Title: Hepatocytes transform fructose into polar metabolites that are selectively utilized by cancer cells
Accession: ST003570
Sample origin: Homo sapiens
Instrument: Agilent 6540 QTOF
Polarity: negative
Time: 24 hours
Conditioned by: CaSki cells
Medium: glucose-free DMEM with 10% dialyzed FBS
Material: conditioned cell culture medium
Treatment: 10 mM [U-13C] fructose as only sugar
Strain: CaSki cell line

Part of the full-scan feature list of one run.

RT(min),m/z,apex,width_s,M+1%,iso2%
2.09,293.180,6.2e3,55,24,-
2.09,87.010,4.3e3,35,-,-
2.09,394.980,2.8e3,245,-,-
2.11,90.020,5.0e3,25,-,-
2.11,244.988,4.8e3,121,-,-
2.11,114.021,4.2e3,15,-,-
2.11,194.991,3.9e3,29,-,-
2.11,494.972,2.0e3,24,-,-
2.13,337.909,2.7e4,198,5,48
2.13,206.085,1.0e4,6,-,-
2.13,366.847,2.8e3,9,-,-
2.14,182.990,1.4e4,13,-,-
2.14,117.031,6.2e3,24,-,-
2.14,416.847,3.2e3,7,-,-
2.14,428.841,2.4e3,27,-,-
2.16,353.053,3.5e5,6,20,7
2.16,248.976,1.9e5,604,3,-
2.16,204.984,7.5e4,5,8,5
2.16,375.034,4.4e4,4,23,-
2.16,182.934,2.0e4,37,-,-
2.16,415.028,1.8e4,4,-,-
2.16,391.009,1.8e4,5,24,-
2.16,204.916,1.5e4,6,-,-
2.16,114.938,1.3e4,7,-,-
2.16,431.001,1.1e4,5,24,-
2.16,496.975,9.6e3,4,27,-
2.16,480.999,9.2e3,5,29,-
2.16,244.912,6.9e3,9,-,-
2.16,112.987,6.8e3,9,-,-
2.16,536.968,5.7e3,4,-,-
2.16,310.882,5.5e3,8,-,-
2.16,220.890,5.4e3,6,-,-
2.16,281.112,5.4e3,9,-,-
2.16,581.025,5.2e3,4,-,-
2.16,326.855,4.0e3,8,-,-
2.16,350.875,3.9e3,9,-,-
2.16,138.944,3.6e3,9,-,-
2.16,642.938,3.3e3,4,-,-
2.16,260.887,3.1e3,7,-,-
2.16,198.909,3.0e3,14,-,-
2.16,205.871,3.0e3,10,-,-
2.16,512.949,2.9e3,4,-,-
2.16,151.000,2.9e3,57,-,-
2.16,172.101,2.6e3,8,-,-
2.16,426.842,2.6e3,24,-,-
2.16,162.959,2.6e3,12,-,-
2.16,200.944,2.5e3,15,-,-
2.16,640.966,2.1e3,3,-,-
2.16,72.970,2.0e3,24,-,-
2.16,538.964,2.0e3,6,-,-
2.16,135.948,1.9e3,6,-,-
2.18,729.094,1.1e4,4,44,-
2.18,96.973,4.0e3,9,-,-
2.18,290.993,3.9e3,5,-,-
2.18,203.872,3.5e3,8,-,-
2.18,142.017,3.2e3,18,-,-
2.18,237.126,2.3e3,9,-,-
2.18,388.970,2.1e3,9,-,-
2.19,192.069,3.0e5,4,12,-
2.19,526.171,1.8e5,3,31,10
2.19,176.041,8.5e4,4,-,-
2.19,371.064,6.3e4,4,24,-
2.19,178.053,5.2e4,3,-,-
2.19,246.011,3.3e4,4,10,-
2.19,101.061,1.4e4,6,-,-
2.19,91.056,1.3e4,3,-,-
2.19,190.055,1.2e4,4,-,-
2.19,548.152,1.0e4,3,-,-
2.19,147.067,6.0e3,4,-,-
2.19,74.025,5.8e3,4,-,-
2.19,667.200,3.9e3,7,37,-
2.19,464.306,3.5e3,4,-,-
2.19,323.109,2.0e3,3,-,-
2.19,325.186,2.0e3,24,-,-
2.21,103.041,1.2e5,4,-,-
2.21,202.054,9.9e4,3,16,-
2.21,248.027,9.9e4,4,-,-
2.21,121.040,5.4e4,4,-,-
2.21,204.069,5.0e4,7,-,-
2.21,262.582,3.0e4,4,-,-
2.21,454.116,2.7e4,4,-,-
2.21,146.030,1.0e4,3,-,-
2.21,140.982,4.5e3,4,-,-
2.21,242.017,3.5e3,6,-,-
2.23,228.130,6.2e3,7,-,-
2.23,125.037,6.0e3,4,-,-
2.23,685.209,2.9e3,9,39,-
2.23,58.030,1.9e3,5,-,-
2.24,307.116,3.0e4,7,20,-
2.24,351.106,2.7e4,7,-,-
2.24,100.005,7.0e3,36,-,-
2.24,381.132,5.0e3,4,22,-
2.24,395.067,2.2e3,7,-,-
2.28,179.038,1.7e5,9,10,1
2.28,289.105,5.4e4,7,18,7
2.28,333.095,3.9e4,8,19,8
2.28,355.077,8.7e3,7,-,-
2.28,356.087,2.5e3,7,-,-
2.28,201.019,2.3e3,8,-,-
2.29,168.069,6.4e4,6,10,2
2.29,345.131,5.2e4,6,20,4
2.29,344.134,1.2e4,6,-,-
2.29,107.051,8.5e3,8,14,-
2.29,348.114,6.3e3,5,15,-
2.31,222.081,3.3e3,8,-,-
2.31,190.052,1.9e3,6,-,-
2.34,166.057,3.7e3,113,-,-
2.34,132.015,2.9e3,5,-,-
2.39,218.107,1.0e5,8,11,2
2.41,240.089,3.8e3,8,-,-
2.41,244.914,2.2e3,16,-,-
2.56,111.021,1.9e4,6,9,8
2.56,255.099,2.8e3,15,-,-
2.61,103.041,3.4e4,12,6,5
2.63,228.130,3.7e4,14,21,3
2.63,59.014,4.1e3,11,-,-
2.63,282.083,2.1e3,6,-,-
2.64,307.116,2.6e5,16,18,6
2.64,181.053,3.5e4,10,14,-
2.64,351.106,3.2e4,14,20,8
2.64,373.088,1.3e4,18,23,9
2.64,175.050,3.0e3,18,-,-
2.64,279.072,2.6e3,8,-,-
2.64,204.070,2.0e3,11,-,-
2.68,389.062,7.0e3,19,21,20
2.68,703.218,2.4e3,13,45,-
2.68,153.056,2.0e3,10,-,-
2.69,395.069,2.3e3,20,29,-
2.73,184.964,1.9e3,13,-,-
2.78,224.027,2.0e3,19,-,-
2.79,189.057,3.0e4,13,-,-
2.79,188.050,1.1e4,13,-,-
2.79,685.209,3.9e3,23,36,-
2.81,190.055,9.0e4,13,14,-
2.81,187.045,4.3e4,13,-,-
2.81,179.057,4.3e3,6,-,-
2.83,92.036,8.4e5,12,0,1
2.83,89.025,5.4e4,9,12,-
2.83,193.065,4.8e4,13,-,-
2.83,91.032,3.8e4,12,-,-
2.83,192.066,2.2e4,13,-,-
2.83,186.048,1.0e4,13,-,-
2.83,182.068,8.6e3,9,-,-
2.83,185.079,4.8e3,12,-,-
2.84,132.030,3.0e3,12,-,-
2.89,61.988,3.7e4,8,-,-
2.89,333.096,1.2e4,10,21,8
2.89,146.969,8.0e3,7,-,-
2.89,123.991,2.4e3,8,-,-
2.91,162.947,3.7e3,5,-,-
2.94,301.060,3.6e3,11,22,13
3.03,220.891,2.9e3,50,-,-
3.06,115.004,2.9e3,10,-,-
3.09,61.019,7.3e3,9,-,-
3.09,59.014,7.3e3,9,-,-
3.11,151.042,3.0e3,11,-,-
3.24,151.014,2.1e3,5,-,-
3.26,249.978,7.4e3,47,-,-
3.26,190.013,3.1e3,19,-,-
3.26,205.987,2.9e3,20,-,-
3.28,132.051,4.2e3,13,-,-
3.29,212.021,1.5e4,15,-,-
3.29,131.047,8.6e3,13,-,-
3.29,685.208,6.0e3,22,40,-
3.29,342.101,3.4e3,23,-,-
3.29,301.046,2.8e3,13,-,-
3.29,597.088,2.5e3,10,38,21
3.29,430.092,2.4e3,11,-,-
3.31,128.038,1.7e6,13,6,2
3.31,257.082,1.5e5,10,13,5
3.31,279.064,3.9e4,13,14,5
3.31,150.008,2.9e4,8,8,-
3.31,295.038,2.3e4,10,13,12
3.31,446.063,5.9e3,9,21,21
3.31,613.063,2.8e3,10,32,30
3.31,430.088,2.6e3,11,32,-
3.31,133.054,2.0e3,15,-,-
3.33,227.995,2.0e4,14,11,12
3.33,165.994,1.3e4,16,-,-
3.33,317.021,5.0e3,12,-,-
3.33,462.037,2.9e3,12,27,27
3.33,764.093,2.2e3,10,37,32
3.33,91.038,2.0e3,12,-,-
3.36,213.021,2.3e3,17,-,-
3.38,332.995,2.3e3,11,-,-
3.39,374.125,2.8e3,11,-,-
3.39,265.952,2.1e3,23,-,-
3.44,151.003,2.1e3,13,-,-
3.46,144.032,3.4e4,11,-,-
3.46,153.033,3.3e3,14,-,-
3.48,126.021,5.2e3,10,-,-
3.48,145.032,3.4e3,14,-,-
3.48,315.101,2.7e3,11,-,-
3.53,164.074,2.6e5,11,10,-
3.53,351.135,2.4e3,11,23,-
3.53,264.031,2.1e3,21,-,-
3.54,367.112,2.2e3,9,-,-
3.58,176.005,3.2e3,13,-,-
3.59,142.016,2.4e3,117,-,-
3.59,122.970,2.2e3,39,-,-
